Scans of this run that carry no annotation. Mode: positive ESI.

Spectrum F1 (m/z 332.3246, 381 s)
91.055 29
92.058 10
119.087 6
239.095 5
240.268 100
241.278 10
242.273 10
289.160 5
304.684 5
329.968 5

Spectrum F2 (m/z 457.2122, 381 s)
89.059 37
142.940 52
195.121 26
275.190 20
315.224 20
371.157 22
377.268 41
377.326 100
392.185 27
455.333 50

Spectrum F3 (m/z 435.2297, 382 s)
151.111 7
155.105 7
284.193 8
316.221 7
340.213 8
355.282 100
356.283 23
358.706 8
402.259 7
422.487 8

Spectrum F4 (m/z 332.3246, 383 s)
87.866 24
91.053 95
133.088 21
240.268 100
241.266 33
272.181 19
286.260 20
289.152 19
298.174 24
308.664 21

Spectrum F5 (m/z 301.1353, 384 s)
90.054 8
131.081 7
156.875 6
206.206 7
217.039 7
255.209 6
270.142 5
279.172 11
299.209 8
301.140 100

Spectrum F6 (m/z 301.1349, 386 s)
121.097 69
178.136 62
247.253 62
258.145 69
260.231 60
266.250 73
270.067 69
283.257 100
284.270 70
299.340 67

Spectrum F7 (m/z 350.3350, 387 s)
91.055 79
95.085 100
142.943 72
234.226 72
237.098 71
264.144 83
297.899 81
313.149 93
331.263 70
332.732 70

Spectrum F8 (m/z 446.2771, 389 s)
175.083 47
183.154 51
199.120 45
211.087 51
238.153 49
239.088 52
309.160 50
397.214 46
425.227 48
435.292 100

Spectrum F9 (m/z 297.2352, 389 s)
83.088 21
135.119 21
161.136 20
169.122 35
170.127 35
183.139 62
194.161 29
251.237 41
254.119 20
279.231 100

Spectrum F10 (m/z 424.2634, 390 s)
89.057 22
136.921 25
184.117 22
323.245 22
324.325 100
359.218 21
375.181 22
383.181 56
384.181 47
387.756 23

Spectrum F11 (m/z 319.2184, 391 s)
101.059 84
131.087 100
145.085 69
195.047 83
257.165 83
258.066 73
260.164 81
275.190 76
300.219 74
317.237 71

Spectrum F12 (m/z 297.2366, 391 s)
107.081 16
109.101 16
121.099 17
141.128 15
155.143 17
183.138 100
251.234 24
279.232 83
281.235 16
297.238 42

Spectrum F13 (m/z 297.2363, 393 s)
95.085 52
121.101 30
123.113 37
135.118 33
153.128 42
183.138 69
243.210 28
261.218 40
279.235 100
280.236 40

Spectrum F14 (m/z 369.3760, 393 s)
85.101 8
139.110 8
246.069 8
313.216 8
324.327 100
325.329 33
326.336 12
334.692 9
345.271 8
358.208 9

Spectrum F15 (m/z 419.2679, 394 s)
191.106 27
193.087 27
312.302 67
318.195 38
381.251 29
387.246 31
391.248 31
395.183 30
399.304 27
417.382 100

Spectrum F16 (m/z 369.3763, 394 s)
97.103 12
135.115 9
233.064 10
310.265 10
312.192 9
324.328 100
325.329 36
336.212 9
357.196 9
367.248 20

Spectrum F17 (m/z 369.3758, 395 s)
121.080 10
137.126 9
215.147 9
309.278 16
324.327 100
325.327 28
326.331 11
348.173 11
367.292 11
367.716 9

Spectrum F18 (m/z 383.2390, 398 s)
89.058 17
107.071 100
187.028 36
292.295 12
303.226 12
303.298 18
319.307 12
324.330 11
352.677 13
381.302 13

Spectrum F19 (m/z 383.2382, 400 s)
85.099 15
107.071 100
183.154 11
187.026 16
271.148 14
303.291 19
326.197 11
365.948 13
374.699 11
381.253 14

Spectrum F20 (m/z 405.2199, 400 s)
125.090 7
143.100 6
165.091 6
199.126 6
239.152 10
246.069 7
279.222 8
325.268 100
326.273 14
403.267 7

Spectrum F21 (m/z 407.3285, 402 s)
89.059 39
117.090 20
133.084 67
177.110 28
239.149 48
301.270 30
316.149 19
325.271 100
327.268 21
385.274 22

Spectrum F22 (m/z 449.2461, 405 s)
89.057 3
97.098 3
295.133 3
367.171 4
369.298 100
370.298 31
447.294 4
447.308 4
449.253 20

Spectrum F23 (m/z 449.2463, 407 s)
133.088 5
135.124 5
293.296 6
305.149 6
309.182 6
310.197 5
369.298 100
370.301 11
371.292 6
447.276 7

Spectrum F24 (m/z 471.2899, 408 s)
128.081 6
133.084 21
137.107 5
195.122 18
373.713 6
391.340 100
392.343 38
450.765 6
469.271 7
469.303 6

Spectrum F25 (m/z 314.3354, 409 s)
106.085 92
123.114 68
125.092 71
147.004 71
184.103 74
211.110 100
241.238 79
273.133 89
297.332 67
298.184 92

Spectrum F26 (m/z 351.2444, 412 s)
122.072 46
179.184 46
180.179 43
191.018 42
209.052 41
225.121 49
267.155 49
304.259 100
306.933 42
349.177 41

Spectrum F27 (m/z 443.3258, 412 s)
89.058 58
166.088 37
259.033 80
315.097 49
333.107 42
389.174 100
409.267 97
409.781 48
410.244 35
441.232 67

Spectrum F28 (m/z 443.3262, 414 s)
99.050 62
144.080 72
175.111 61
249.015 56
377.262 67
389.164 89
397.187 94
400.351 63
441.219 100
441.260 62

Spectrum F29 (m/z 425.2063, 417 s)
147.118 53
251.004 60
275.206 56
309.130 100
365.196 61
366.195 53
385.184 53
404.767 62
411.187 68
423.236 87

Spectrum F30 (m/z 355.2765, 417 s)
91.049 20
97.104 20
109.101 19
154.979 22
221.877 20
232.087 21
263.240 36
337.276 22
353.287 21
355.279 100

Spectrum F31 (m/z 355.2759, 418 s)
79.058 16
81.074 17
97.069 16
119.082 15
123.114 28
263.237 32
331.297 23
337.262 27
338.278 16
355.281 100

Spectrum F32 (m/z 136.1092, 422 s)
95.050 5
104.045 7
118.954 4
121.091 5
123.083 3
136.112 100

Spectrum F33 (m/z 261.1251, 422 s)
95.087 100
111.083 26
171.039 83
187.819 83
219.170 42
221.031 54
234.041 37
259.048 48

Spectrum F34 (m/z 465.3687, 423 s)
89.060 41
117.089 31
133.087 58
177.113 72
283.174 100
315.291 30
383.315 34
423.199 32
463.293 35
463.329 38

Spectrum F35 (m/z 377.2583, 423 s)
113.068 70
149.136 61
175.050 63
177.062 58
195.119 100
196.127 59
262.152 53
283.148 53
303.185 59
375.695 65

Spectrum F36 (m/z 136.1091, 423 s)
105.045 8
107.047 7
117.954 5
136.111 100

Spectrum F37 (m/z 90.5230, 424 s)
79.017 51
87.999 17
88.022 100

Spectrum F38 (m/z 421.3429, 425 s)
89.058 38
127.144 20
133.085 52
177.112 57
191.150 17
239.149 44
271.263 17
339.288 100
340.287 38
419.320 16

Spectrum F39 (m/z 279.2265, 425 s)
95.090 15
107.092 13
123.116 30
133.102 21
137.132 24
151.146 14
195.139 13
243.210 26
261.224 14
279.229 100

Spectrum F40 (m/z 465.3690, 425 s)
93.076 44
133.087 71
177.108 52
183.049 66
183.068 37
221.130 38
283.174 42
347.221 59
383.312 65
463.304 100

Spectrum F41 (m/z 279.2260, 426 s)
95.082 74
95.104 63
109.100 54
110.110 55
123.118 51
124.119 49
137.128 100
205.156 49
225.118 59
261.214 48

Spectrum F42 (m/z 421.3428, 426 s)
89.060 55
133.085 94
177.111 31
227.235 31
239.150 59
339.285 100
340.291 51
341.296 37
353.279 31
419.267 36

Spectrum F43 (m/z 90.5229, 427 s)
76.515 20
79.019 98
79.175 7
88.020 100
90.522 28

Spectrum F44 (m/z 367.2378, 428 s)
197.137 26
224.145 32
303.145 33
324.215 27
325.209 100
326.214 35
335.733 29
343.227 29
354.402 27
365.265 36

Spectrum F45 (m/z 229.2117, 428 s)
85.097 8
89.060 12
89.076 12
93.064 7
103.076 20
117.089 9
121.102 9
131.109 8
208.137 18
229.214 100

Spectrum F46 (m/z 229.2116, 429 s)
89.059 18
101.062 9
103.077 19
116.078 10
117.089 19
145.115 10
186.960 10
211.059 10
212.164 12
229.215 100

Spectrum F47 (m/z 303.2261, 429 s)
107.084 26
123.115 93
135.115 41
149.131 100
150.142 33
173.127 28
267.196 28
285.220 28
301.215 53
303.230 85

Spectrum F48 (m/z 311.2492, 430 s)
96.089 92
137.096 95
149.985 94
157.162 81
181.156 81
188.892 84
268.183 100
285.167 87
293.280 83
294.285 92

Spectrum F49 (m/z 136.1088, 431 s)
112.025 2
120.075 9
121.087 20
136.112 100

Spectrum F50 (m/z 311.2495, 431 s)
85.066 69
107.084 82
111.114 75
125.094 66
132.136 79
163.161 100
180.184 76
207.211 74
283.167 91
293.292 82

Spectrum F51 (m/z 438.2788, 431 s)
106.973 50
151.096 100
155.095 45
243.118 46
271.206 43
361.336 89
383.192 57
401.243 43
427.295 45
436.261 84

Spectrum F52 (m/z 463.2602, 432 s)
153.094 8
316.008 6
383.312 100
384.316 22
385.334 7
456.311 6
460.299 7
460.803 14
461.302 12
461.354 8

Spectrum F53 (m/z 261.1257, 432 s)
131.001 17
173.127 9
191.120 3
201.057 12
222.179 11
230.138 13
243.155 11
256.862 7
257.245 10
261.129 100

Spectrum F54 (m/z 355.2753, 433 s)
95.087 21
103.035 21
121.097 26
137.964 24
149.004 23
167.125 25
282.243 23
338.337 24
353.226 36
353.268 100

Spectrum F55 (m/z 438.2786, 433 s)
133.084 12
151.094 11
231.054 7
279.252 7
355.302 8
361.333 10
376.309 9
420.264 7
436.270 13
438.285 100

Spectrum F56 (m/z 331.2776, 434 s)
109.097 27
111.119 24
126.100 26
141.171 43
172.078 26
233.097 27
239.236 34
313.275 100
314.269 39
315.271 33

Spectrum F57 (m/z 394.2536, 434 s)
121.099 11
151.116 10
195.094 11
266.169 10
293.164 10
311.211 10
353.271 13
359.195 10
379.270 11
394.259 100

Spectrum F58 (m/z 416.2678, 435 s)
114.101 11
251.111 12
252.219 9
268.235 9
295.198 9
295.260 9
339.286 11
400.250 10
414.325 18
416.273 100

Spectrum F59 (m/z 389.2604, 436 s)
132.988 29
135.116 36
161.136 33
187.148 31
189.166 48
215.181 39
271.245 69
272.245 56
347.244 27
389.266 100

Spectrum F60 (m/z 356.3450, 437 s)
97.065 7
100.077 7
111.118 7
114.094 6
128.107 7
184.168 9
321.320 7
338.342 100
339.349 17
354.273 7

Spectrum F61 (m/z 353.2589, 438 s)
128.113 21
152.079 25
180.112 24
181.088 20
263.229 22
313.208 32
328.689 24
334.214 21
338.345 100
351.270 31

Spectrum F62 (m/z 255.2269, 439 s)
85.099 51
93.068 54
95.086 62
102.105 45
121.100 41
125.096 70
167.142 58
190.000 95
219.209 100
237.223 71

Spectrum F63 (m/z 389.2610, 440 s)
109.100 16
123.116 10
133.101 14
135.116 16
175.148 12
189.164 29
271.242 100
272.244 23
309.272 11
389.266 25

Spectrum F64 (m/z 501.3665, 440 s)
95.083 25
103.984 26
178.008 23
201.141 29
240.240 24
399.299 25
422.331 23
463.326 23
498.357 28
499.371 100

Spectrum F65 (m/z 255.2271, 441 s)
85.102 31
121.099 49
125.096 31
135.116 25
139.112 31
149.131 34
181.160 27
219.212 85
237.222 100
238.224 33

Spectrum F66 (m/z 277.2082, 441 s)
111.916 59
114.093 57
149.027 68
149.167 69
201.131 50
225.118 74
237.224 47
247.078 66
255.120 100
257.159 85

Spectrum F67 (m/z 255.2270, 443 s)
97.062 27
109.100 35
139.110 36
143.108 23
149.131 40
163.148 29
181.156 24
219.211 53
237.221 100
255.230 50

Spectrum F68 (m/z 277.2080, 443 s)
90.977 88
115.075 97
137.135 67
140.069 100
167.105 64
219.209 81
231.944 68
243.206 72
260.164 95
265.173 77

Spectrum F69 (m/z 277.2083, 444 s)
87.079 35
89.059 35
91.055 36
149.131 27
221.116 21
227.243 33
235.134 23
237.971 21
243.215 37
277.208 100

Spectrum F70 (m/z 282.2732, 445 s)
83.083 72
95.085 51
125.128 62
125.154 57
163.150 70
167.144 45
198.178 46
205.193 45
247.244 66
265.249 100

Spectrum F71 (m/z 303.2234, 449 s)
111.079 85
138.844 76
151.153 100
187.148 84
227.105 98
272.095 98
274.151 95
299.189 80
301.037 75
301.293 100

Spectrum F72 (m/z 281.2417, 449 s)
83.083 32
95.085 21
97.102 42
111.115 33
135.115 20
139.154 36
193.155 17
245.227 41
246.229 20
263.236 100

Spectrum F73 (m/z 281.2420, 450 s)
83.084 30
97.099 44
109.103 39
111.117 37
121.099 23
137.092 28
141.123 25
207.177 30
245.226 38
263.237 100

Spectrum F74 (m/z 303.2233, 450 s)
97.065 100
137.135 59
159.109 52
163.149 73
187.031 74
217.089 58
225.784 77
237.113 58
282.180 77
300.829 56

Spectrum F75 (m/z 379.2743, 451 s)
116.991 68
177.170 69
210.068 89
218.108 100
237.156 89
307.176 80
309.283 72
334.852 76
358.178 72
376.331 73

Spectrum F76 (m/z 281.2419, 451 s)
91.051 44
97.100 70
111.116 60
149.137 50
161.130 52
175.149 44
185.152 48
219.211 57
221.223 39
263.236 100

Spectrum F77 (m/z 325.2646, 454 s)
129.088 69
135.115 100
161.136 84
209.149 62
241.219 67
256.865 82
263.229 43
265.261 75
302.883 71

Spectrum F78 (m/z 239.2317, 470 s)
83.086 66
85.102 37
95.084 100
97.099 28
99.118 53
109.099 49
111.115 34
113.132 43
123.116 29
239.234 31

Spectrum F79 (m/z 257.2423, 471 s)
83.047 33
85.099 58
86.101 32
89.061 55
95.085 92
101.057 73
103.076 60
109.104 100
117.093 60
123.119 34

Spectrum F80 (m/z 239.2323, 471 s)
81.067 32
83.085 100
85.101 53
86.109 36
95.085 30
97.103 29
99.115 29
123.115 55
137.135 32
139.147 33

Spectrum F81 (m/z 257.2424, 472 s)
83.047 82
85.101 95
89.059 80
101.069 98
117.091 85
127.146 84
145.126 89
149.131 90
201.182 100
227.138 95

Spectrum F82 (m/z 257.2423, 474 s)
87.040 68
95.085 77
99.116 91
101.061 100
103.075 83
111.081 88
117.092 75
131.108 87
155.972 90
168.138 78

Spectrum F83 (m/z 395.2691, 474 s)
91.074 57
144.080 62
174.989 66
184.068 59
245.223 56
283.244 58
350.348 66
372.197 67
393.208 100
393.298 99

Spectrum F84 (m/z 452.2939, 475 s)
90.974 64
135.096 89
165.104 90
323.181 65
339.297 66
384.328 76
385.326 71
441.815 78
449.340 74
450.319 100

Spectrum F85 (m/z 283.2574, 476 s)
85.100 34
95.082 34
121.101 45
125.095 40
149.132 30
153.125 49
181.160 37
195.173 74
247.241 69
265.251 100

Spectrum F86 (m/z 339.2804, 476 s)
173.814 68
185.155 57
215.903 54
274.893 57
275.216 74
303.265 67
320.090 57
321.311 100
322.248 69
333.778 76

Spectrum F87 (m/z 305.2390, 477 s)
95.087 82
113.125 96
137.091 100
219.167 87
263.206 85
291.167 71
301.959 35
302.669 22

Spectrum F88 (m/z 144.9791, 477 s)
89.927 5
103.955 19
121.965 57
122.054 2
122.966 7
123.840 5
126.134 4
131.961 37
139.984 3
144.982 100

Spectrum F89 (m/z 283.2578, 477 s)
125.097 40
135.117 47
143.105 36
177.163 35
181.157 57
185.155 32
191.176 31
199.170 45
247.244 75
265.254 100

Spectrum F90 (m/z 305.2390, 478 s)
155.101 74
182.990 71
217.037 93
237.102 100

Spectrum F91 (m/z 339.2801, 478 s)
95.083 100
97.101 83
98.105 51
112.122 46
124.110 50
125.104 61
153.126 46
194.089 49
226.212 52
321.312 79

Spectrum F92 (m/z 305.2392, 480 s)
130.942 59
217.764 100
247.172 75
262.181 38
287.187 69
302.074 20

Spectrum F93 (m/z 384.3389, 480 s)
111.078 8
123.116 6
135.117 9
149.132 9
226.217 6
303.303 7
321.315 11
338.342 100
339.344 41
382.299 19

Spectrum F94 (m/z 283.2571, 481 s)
85.103 42
91.072 40
95.083 53
109.103 40
123.116 39
129.089 70
139.112 40
200.175 40
248.240 47
265.255 100

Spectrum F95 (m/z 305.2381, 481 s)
108.073 80
201.831 39
226.179 97
284.113 100
299.857 81

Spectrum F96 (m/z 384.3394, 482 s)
135.114 8
303.306 7
315.232 7
321.315 7
323.311 6
327.237 6
338.343 100
339.343 17
340.350 7
382.299 8

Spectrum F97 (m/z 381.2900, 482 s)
114.097 28
135.120 30
142.118 26
147.111 26
149.130 47
153.129 29
155.108 30
315.229 68
338.342 100
379.326 36

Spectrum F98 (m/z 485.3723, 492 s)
133.085 27
175.081 38
188.102 30
250.214 33
376.250 28
429.334 28
435.343 28
451.302 100
465.293 55
483.360 47

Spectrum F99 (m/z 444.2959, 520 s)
129.982 6
149.126 7
177.101 5
219.205 6
242.919 6
391.345 5
427.364 5
441.354 5
442.354 6
444.302 100

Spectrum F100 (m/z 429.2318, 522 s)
95.085 34
133.084 34
158.964 100
226.951 94
226.987 31
325.341 36
362.929 41
413.257 34
427.302 57
427.345 34

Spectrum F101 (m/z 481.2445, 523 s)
88.111 6
212.153 6
301.142 15
302.157 10
343.871 8
413.267 100
414.268 27
457.306 6
479.369 8
481.249 6

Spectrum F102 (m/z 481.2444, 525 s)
159.119 17
243.941 15
262.255 14
301.139 20
413.266 100
414.269 47
415.268 15
479.308 14
479.383 29
479.470 15

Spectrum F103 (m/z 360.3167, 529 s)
90.974 54
158.966 39
167.991 32
183.205 24
226.950 100
227.000 41
267.241 32
268.290 25
327.308 31
358.372 35

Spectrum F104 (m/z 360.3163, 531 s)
90.975 22
158.966 19
198.183 18
199.938 18
226.950 100
298.679 26
303.167 29
341.310 15
357.051 16
358.365 19

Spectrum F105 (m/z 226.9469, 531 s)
90.975 99
98.103 16
111.117 15
127.112 20
143.839 15
158.963 100
167.187 11
179.978 15
218.799 13
226.950 15

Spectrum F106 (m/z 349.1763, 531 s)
81.036 70
95.083 60
97.102 62
109.099 72
164.136 78
182.142 64
212.028 55
235.204 62
321.326 62
333.314 100

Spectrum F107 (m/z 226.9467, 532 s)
90.976 95
100.072 8
122.076 13
126.964 9
145.954 11
158.965 100
184.210 11
186.987 10

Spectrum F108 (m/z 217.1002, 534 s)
80.945 99
90.976 100
96.977 35
148.939 36
158.958 43
188.132 45

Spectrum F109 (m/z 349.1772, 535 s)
111.110 6
135.113 6
141.121 5
156.138 7
182.194 8
240.225 6
280.141 5
347.159 5
347.208 7
349.182 100

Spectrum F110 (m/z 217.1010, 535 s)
80.951 8
90.973 12
159.954 4
190.996 6
217.104 100

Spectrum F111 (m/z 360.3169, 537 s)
90.976 45
137.128 22
158.965 20
180.011 23
226.951 100
267.262 21
305.157 24
313.167 24
324.346 19
352.794 21

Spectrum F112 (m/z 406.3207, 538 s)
142.938 11
226.954 13
270.991 15
272.967 9
332.330 11
337.093 11
360.326 12
361.343 11
402.753 9
406.326 100

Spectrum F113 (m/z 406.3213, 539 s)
135.007 26
149.131 26
221.188 29
267.103 26
337.206 28
349.184 26
360.321 100
361.324 39
381.092 29
388.372 25

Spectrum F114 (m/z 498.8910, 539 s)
158.967 49
158.999 21
167.100 22
222.243 21
226.953 100
228.961 22
294.944 35
362.929 39
496.340 20
497.384 77

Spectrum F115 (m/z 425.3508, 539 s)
97.103 64
107.090 100
220.094 67
226.956 61
312.826 80
351.348 70
384.242 70
389.432 87
411.361 62
423.761 75

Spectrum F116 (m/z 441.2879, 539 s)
124.077 58
165.212 100
249.151 63
315.157 77
410.373 55
422.328 64
439.201 67
439.276 58
439.314 73
439.427 96

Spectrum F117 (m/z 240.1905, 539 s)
91.002 77
128.111 45
132.979 21
153.112 51
153.164 55
173.078 53
181.163 100
222.187 60
237.826 26

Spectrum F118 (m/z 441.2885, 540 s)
152.113 68
166.920 52
190.010 52
242.281 62
306.894 55
393.346 51
401.296 53
407.290 51
438.509 52
439.510 100

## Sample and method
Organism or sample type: Homo sapiens
MS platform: maXis
Extract: ethanol-water (1:1)
Time: 4 months after first collection (Time2)
Method: maXis Impact, ESI positive
Material: hand skin swab
Project: Trace detection 10 volunteers 4 months later Time2
